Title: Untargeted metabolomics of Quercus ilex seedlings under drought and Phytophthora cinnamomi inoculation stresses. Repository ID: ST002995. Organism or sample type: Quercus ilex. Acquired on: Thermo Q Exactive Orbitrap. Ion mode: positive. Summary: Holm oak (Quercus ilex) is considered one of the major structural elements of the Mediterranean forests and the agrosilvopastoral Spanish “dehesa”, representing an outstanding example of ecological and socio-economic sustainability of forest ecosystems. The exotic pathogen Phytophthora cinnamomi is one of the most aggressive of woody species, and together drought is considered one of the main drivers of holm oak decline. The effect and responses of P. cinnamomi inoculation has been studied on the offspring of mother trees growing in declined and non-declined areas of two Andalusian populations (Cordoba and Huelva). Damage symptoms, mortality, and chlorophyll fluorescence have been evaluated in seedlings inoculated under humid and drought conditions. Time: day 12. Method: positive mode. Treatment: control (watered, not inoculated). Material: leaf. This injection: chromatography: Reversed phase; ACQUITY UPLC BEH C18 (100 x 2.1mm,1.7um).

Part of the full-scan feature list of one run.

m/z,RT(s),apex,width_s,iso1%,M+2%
352.232,320,3.3e6,3,-,-
331.153,320,3.3e6,4,-,-
155.143,320,1.8e6,4,-,-
361.139,320,1.5e6,3,-,-
317.029,320,1.4e6,3,-,-
451.086,320,1.2e6,3,-,-
371.147,320,1.1e6,4,-,-
177.091,321,6.1e6,3,-,-
121.101,321,6.0e6,3,-,-
212.128,321,5.1e6,3,-,-
348.772,321,3.2e6,3,45,-
478.170,321,2.4e6,3,-,-
465.172,321,2.0e6,3,-,-
195.101,321,1.8e6,4,-,-
359.763,321,1.6e6,3,-,-
507.204,321,1.4e6,8,24,-
142.122,321,3.7e6,4,-,-
493.227,321,3.3e6,4,26,-
457.037,321,2.9e6,4,21,-
510.254,321,2.2e6,3,24,-
313.164,321,1.4e6,11,-,-
452.081,321,1.3e6,4,-,-
413.214,322,7.5e6,6,23,-
267.156,322,5.0e6,4,-,-
181.122,322,4.8e6,5,13,-
329.159,322,3.7e6,5,-,-
267.122,322,2.9e6,3,-,-
451.157,322,2.7e6,4,-,-
408.259,322,2.6e6,4,-,-
139.112,322,2.6e6,5,-,-
350.217,322,2.6e6,4,-,-
183.101,322,2.5e6,4,-,-
498.400,322,2.4e6,3,-,-
605.219,322,2.3e6,3,-,-
185.117,322,2.2e6,5,-,-
433.167,322,2.0e6,4,-,-
392.227,322,1.9e6,3,-,-
470.369,322,1.8e6,2,-,-
229.179,322,1.7e6,4,-,-
391.232,322,1.6e6,3,-,-
122.104,322,1.5e6,3,-,-
387.201,322,1.3e6,4,-,-
429.174,322,1.2e6,4,-,-
125.059,322,1.0e6,4,-,-
662.222,323,7.0e6,4,43,12
209.114,323,4.0e6,4,-,-
527.136,323,2.1e6,3,-,-
225.109,323,1.9e6,4,-,-
145.086,323,1.6e6,6,-,-
335.133,323,1.5e6,6,-,-
498.254,324,8.2e6,4,24,-
515.188,324,4.0e6,3,25,-
543.149,324,3.8e6,4,-,-
463.216,324,3.0e6,4,-,-
481.227,324,2.9e6,5,22,-
331.136,324,2.8e6,4,-,-
260.091,324,2.2e6,4,-,-
411.198,324,2.2e6,5,24,-
510.233,324,1.7e6,3,-,-
283.154,324,1.4e6,6,-,-
326.180,324,1.4e6,3,-,-
315.070,324,1.1e6,6,-,-
501.193,325,3.4e6,5,-,-
383.131,325,2.8e6,3,-,-
378.175,325,1.7e6,3,-,-
479.212,325,1.3e6,4,-,-
565.131,325,1.1e6,3,-,-
584.437,325,4.0e6,3,-,-
292.722,325,3.4e6,3,-,-
475.217,325,2.8e6,4,24,-
417.172,325,2.6e6,3,-,-
443.188,325,2.3e6,4,-,-
412.217,325,2.0e6,3,-,-
441.196,325,1.8e6,3,-,-
458.222,325,1.6e6,3,-,-
423.185,325,1.4e6,3,-,-
468.243,325,1.2e6,6,-,-
449.178,326,9.9e6,3,21,-
247.130,326,8.9e6,3,13,-
137.096,326,6.1e6,4,12,-
107.085,326,5.3e6,8,10,-
189.127,326,4.4e6,4,-,-
161.132,326,3.1e6,4,-,-
123.080,326,2.1e6,6,-,-
153.091,326,1.7e6,6,-,-
191.104,326,1.3e6,4,-,-
270.206,326,1.2e6,3,-,-
309.130,327,3.6e6,3,-,-
519.167,327,1.3e6,3,-,-
467.152,328,3.3e6,6,20,-
545.162,328,2.9e6,4,-,-
401.157,328,2.2e6,5,-,-
445.169,328,1.5e6,4,-,-
311.117,328,1.0e6,3,-,-
475.178,329,5.0e6,4,-,-
209.114,329,4.2e6,7,10,-
563.230,329,3.9e6,5,29,-
193.086,329,3.4e6,4,-,-
542.223,329,3.1e6,4,-,-
187.133,329,2.2e6,4,-,-
177.163,329,1.3e6,5,-,-
447.162,329,1.3e6,3,-,-
547.178,330,8.3e6,4,27,-
147.044,330,7.3e6,9,8,-
163.075,330,6.4e6,10,11,-
466.097,330,3.5e6,5,25,-
471.053,330,3.4e6,4,21,-
131.049,330,3.0e6,7,11,-
309.096,330,3.0e6,8,17,-
179.070,330,2.7e6,10,-,-
407.131,330,2.4e6,3,-,-
373.221,330,2.1e6,3,-,-
162.091,330,1.7e6,3,-,-
293.102,330,1.5e6,5,-,-
575.230,330,1.4e6,6,-,-
479.152,330,1.3e6,4,-,-
495.183,330,1.2e6,4,-,-
433.206,330,4.7e6,3,22,-
451.217,330,3.1e6,4,21,-
575.173,330,2.3e6,4,31,-
211.096,330,2.3e6,4,-,-
545.199,330,1.6e6,3,-,-
591.204,330,1.2e6,3,-,-
245.085,330,1.2e6,3,-,-
165.054,330,1.2e6,11,-,-
361.164,331,5.6e6,3,-,-
443.190,331,5.4e6,3,22,-
263.127,331,5.2e6,3,-,-
389.178,331,4.4e6,4,18,-
465.172,331,2.8e6,3,-,-
205.143,331,2.3e6,3,-,-
575.209,331,2.1e6,2,-,-
341.138,331,2.0e6,3,-,-
233.117,331,1.7e6,3,-,-
319.081,331,1.3e6,3,-,-
371.167,332,7.9e6,4,16,-
371.206,332,3.7e6,3,-,-
397.164,332,2.7e6,6,25,-
402.184,332,2.1e6,4,48,-
519.204,332,1.9e6,4,-,-
393.188,332,1.8e6,3,-,-
579.220,332,1.3e6,6,-,-
227.164,333,6.4e6,4,-,-
247.130,333,3.6e6,6,15,-
545.162,333,3.1e6,3,28,-
289.070,333,2.3e6,4,-,-
449.071,334,7.4e6,3,22,-
597.230,334,4.2e6,4,31,-
571.199,334,4.1e6,3,-,-
455.211,334,3.5e6,3,-,-
531.204,334,2.3e6,8,26,-
207.101,334,2.0e6,7,-,-
211.130,334,1.9e6,4,-,-
387.200,334,1.9e6,4,-,-
171.138,334,1.9e6,4,-,-
437.201,334,1.6e6,3,-,-
81.070,334,1.5e6,4,-,-
451.157,334,1.5e6,6,-,-
313.132,334,1.4e6,3,-,-
415.174,334,1.4e6,5,-,-
357.188,334,1.2e6,3,-,-
419.189,334,1.2e6,3,-,-
472.191,334,1.1e6,5,-,-
348.201,334,8.4e6,3,17,-
533.220,334,7.0e6,4,24,-
225.184,334,6.3e6,4,-,-
183.138,334,3.0e6,4,-,-
137.132,334,2.6e6,4,-,-
165.163,334,2.6e6,3,-,-
85.065,334,1.8e6,4,-,-
376.232,334,1.8e6,3,-,-
272.222,334,1.7e6,4,-,-
99.044,334,1.5e6,5,-,-
427.193,334,1.2e6,6,-,-
447.183,334,1.2e6,5,-,-
585.274,335,7.9e6,4,30,-
487.084,335,7.4e6,4,23,-
501.193,335,7.2e6,4,22,-
200.143,335,6.5e6,3,-,-
507.204,335,3.1e6,8,25,-
461.162,335,2.8e6,4,-,-
312.114,335,2.2e6,4,-,-
521.201,335,2.1e6,3,-,-
471.183,335,1.9e6,3,-,-
415.158,335,1.6e6,6,-,-
408.259,335,1.5e6,3,-,-
511.238,335,1.5e6,4,-,-
428.212,335,1.5e6,3,-,-
231.159,335,1.3e6,3,-,-
345.154,335,1.2e6,8,-,-
193.120,336,9.9e6,3,-,-
303.049,336,8.5e6,4,17,-
465.232,336,7.0e6,8,24,-
437.141,336,4.3e6,4,20,-
447.222,336,4.2e6,4,-,-
413.214,336,3.0e6,4,-,-
602.301,336,2.5e6,4,-,-
406.243,336,1.9e6,5,-,-
301.034,336,1.8e6,3,-,-
479.212,336,1.8e6,4,-,-
93.070,336,1.8e6,7,-,-
293.101,336,1.6e6,4,-,-
253.141,336,1.5e6,3,-,-
255.090,336,1.4e6,3,-,-
475.215,336,1.2e6,7,-,-
499.214,337,1.2e6,5,-,-
601.209,338,5.9e6,4,28,-
251.161,338,5.2e6,4,-,-
167.070,338,2.3e6,5,-,-
339.767,338,1.2e6,3,-,-
125.096,338,9.5e6,4,-,-
123.080,338,9.5e6,4,8,-
163.148,338,8.8e6,4,12,-
223.169,338,8.8e6,4,-,-
173.132,338,8.4e6,4,12,-
311.116,338,7.7e6,4,-,-
453.320,338,7.3e6,2,-,-
149.132,338,7.1e6,4,-,-
83.085,338,6.2e6,4,-,-
141.091,338,4.7e6,4,-,-
97.101,338,4.0e6,4,-,-
437.122,338,3.8e6,5,28,-
135.080,338,3.8e6,4,-,-
241.179,338,3.6e6,4,-,-
358.107,338,3.4e6,4,-,-
139.111,338,3.2e6,9,-,-
95.085,338,3.1e6,4,-,-
515.188,338,2.7e6,3,27,-
435.128,338,2.4e6,3,-,-
185.117,338,2.2e6,4,-,-
105.070,338,2.1e6,8,-,-
227.127,338,1.8e6,4,-,-
273.075,338,1.7e6,5,-,-
83.049,338,1.7e6,4,-,-
139.075,338,1.4e6,4,-,-
327.165,338,1.4e6,3,-,-
181.158,338,1.3e6,3,-,-
295.139,338,1.2e6,3,-,-
109.065,339,5.3e6,5,-,-
343.142,339,4.7e6,4,-,-
147.117,339,3.8e6,4,-,-
619.256,339,2.8e6,8,29,-
405.314,339,2.5e6,3,44,-
489.193,339,2.4e6,4,19,-
495.112,339,2.3e6,3,-,-
165.091,339,2.3e6,6,-,-
244.190,339,2.3e6,4,-,-
317.101,339,1.8e6,16,-,-
165.127,339,1.7e6,4,-,-
385.146,339,1.6e6,3,-,-
416.305,339,1.6e6,2,-,-
597.275,339,1.3e6,4,-,-
555.264,340,9.5e6,3,26,-
547.235,340,6.1e6,5,24,-
517.225,340,4.8e6,5,23,-
572.290,340,4.0e6,3,27,-
331.153,340,2.9e6,5,22,-
525.253,340,2.3e6,4,-,-
297.109,340,2.1e6,3,27,-
459.220,340,1.5e6,4,-,-
362.770,340,1.5e6,3,-,-
435.222,340,1.4e6,6,-,-
421.146,341,4.6e6,3,-,-
387.201,341,1.7e6,4,-,-
223.133,341,1.6e6,7,-,-
662.222,341,1.5e6,3,-,-
241.068,341,1.4e6,3,-,-
419.169,342,7.8e6,3,23,-
603.204,342,7.4e6,3,31,-
209.081,342,4.5e6,11,13,-
598.249,342,4.1e6,2,-,-
428.212,342,3.9e6,3,-,-
265.107,342,3.5e6,4,-,-
335.133,342,2.9e6,7,14,-
114.091,342,2.3e6,4,-,-
393.175,342,1.9e6,3,-,-
205.086,342,1.4e6,3,-,-
469.131,342,1.2e6,3,-,-
369.151,342,6.2e6,4,18,36
429.173,342,6.1e6,5,24,-
229.086,342,2.4e6,3,-,-
364.196,342,2.3e6,4,-,-
237.184,342,1.9e6,4,-,-
333.133,342,1.6e6,3,-,-
424.217,342,1.5e6,3,-,-
201.163,342,1.5e6,4,-,-
303.122,342,1.5e6,3,-,-
609.230,342,1.4e6,2,-,-
209.114,343,6.6e6,3,-,-
482.259,343,6.4e6,3,24,-
252.093,343,2.7e6,5,-,-
505.225,343,1.3e6,4,-,-
103.075,343,1.2e6,97,-,-
477.194,344,8.5e6,3,18,-
371.167,344,5.1e6,3,16,-
345.133,344,5.1e6,4,21,-
375.143,344,4.9e6,4,21,-
451.157,344,4.9e6,4,22,-
347.148,344,4.6e6,4,25,-
595.214,344,4.4e6,4,37,-
366.212,344,2.3e6,3,-,-
127.112,344,1.5e6,5,-,-
635.251,344,1.3e6,7,-,-
448.160,344,1.2e6,4,-,-
501.230,344,1.2e6,7,-,-
345.154,344,1.1e6,7,-,-
569.280,345,8.7e6,5,28,-
247.130,345,5.0e6,5,15,-
445.183,345,3.8e6,3,-,-
503.209,345,3.7e6,11,27,20
246.206,345,3.6e6,3,-,-
189.127,345,3.4e6,4,-,-
265.141,345,2.1e6,4,-,-
289.164,345,1.9e6,4,-,-
586.306,345,1.9e6,5,24,-
485.199,345,1.9e6,5,27,-
331.174,345,1.4e6,14,-,-
304.117,345,1.3e6,5,-,-
270.206,345,1.3e6,3,-,-
313.132,345,1.1e6,6,-,-
229.179,345,1.1e6,10,-,-
468.243,346,6.6e6,4,24,-
433.206,346,6.5e6,6,20,-
413.214,346,4.8e6,5,19,-
360.255,346,4.7e6,3,45,-
697.521,346,4.5e6,3,40,-
435.091,346,4.1e6,3,24,-
408.259,346,2.1e6,5,-,-
623.100,346,2.0e6,3,-,-
253.143,346,1.7e6,5,-,-
385.146,346,1.3e6,4,-,-
303.049,346,1.2e6,3,-,-
427.193,346,3.9e6,4,19,-
432.128,346,1.8e6,3,-,-
566.244,346,1.1e6,3,-,-
225.148,347,7.8e6,4,14,-
577.225,347,3.5e6,3,-,-
431.188,347,3.4e6,4,-,-
458.207,347,3.4e6,5,-,-
423.200,347,3.2e6,3,-,-
491.173,347,2.9e6,7,23,-
163.111,347,2.3e6,5,-,-
405.190,347,2.0e6,3,-,-
572.269,347,2.0e6,3,-,-
145.101,347,1.2e6,4,-,-
391.174,347,1.1e6,4,-,-
447.222,348,9.8e6,4,23,-
465.232,348,9.4e6,5,22,-
353.157,348,5.4e6,8,-,-
621.272,348,4.5e6,4,29,-
627.240,348,4.0e6,5,36,-
252.093,348,3.6e6,4,19,-
272.222,348,3.0e6,4,-,-
137.059,348,2.9e6,5,-,-
429.211,348,2.7e6,4,21,-
426.232,348,2.3e6,3,-,-
533.220,348,2.3e6,4,-,-
599.290,348,2.3e6,3,31,-
475.302,348,2.2e6,5,-,-
389.159,348,2.1e6,5,-,-
401.159,348,2.1e6,4,-,-
419.169,348,1.9e6,4,-,-
279.120,348,1.9e6,3,-,-
662.222,348,1.2e6,3,-,-
207.101,348,1.1e6,5,-,-
239.126,348,1.1e6,5,-,-
429.173,349,5.0e6,4,-,-
350.217,349,2.9e6,5,-,-
561.157,349,2.9e6,4,33,-
556.202,349,1.5e6,3,-,-
424.217,349,1.5e6,5,-,-
555.203,350,1.2e6,3,-,-
137.132,351,8.5e6,4,11,-
517.225,351,6.0e6,3,23,-
449.177,351,5.4e6,2,-,-
401.287,351,5.0e6,4,19,-
155.143,351,4.8e6,4,-,-
389.180,351,3.0e6,7,18,-
81.070,351,2.3e6,4,-,-
379.305,351,1.6e6,3,-,-
471.219,351,1.4e6,5,-,-
145.086,351,5.9e6,4,-,-
415.195,351,5.4e6,6,22,-
579.219,351,4.6e6,3,30,-
525.253,351,4.4e6,5,25,9
593.164,351,3.1e6,3,37,-
437.122,351,3.1e6,3,-,-
245.085,351,2.0e6,4,-,-
282.104,351,1.5e6,4,-,-
459.184,351,1.2e6,7,-,-
273.167,351,1.1e6,9,-,-
497.162,352,9.4e6,3,-,-
442.191,352,9.3e6,3,19,-
406.243,352,8.4e6,4,23,-
133.101,352,6.9e6,4,-,-
249.112,352,6.9e6,3,-,-
163.133,352,5.9e6,4,-,-
173.132,352,5.3e6,4,-,-
335.133,352,5.0e6,4,18,-
542.280,352,2.9e6,4,25,-
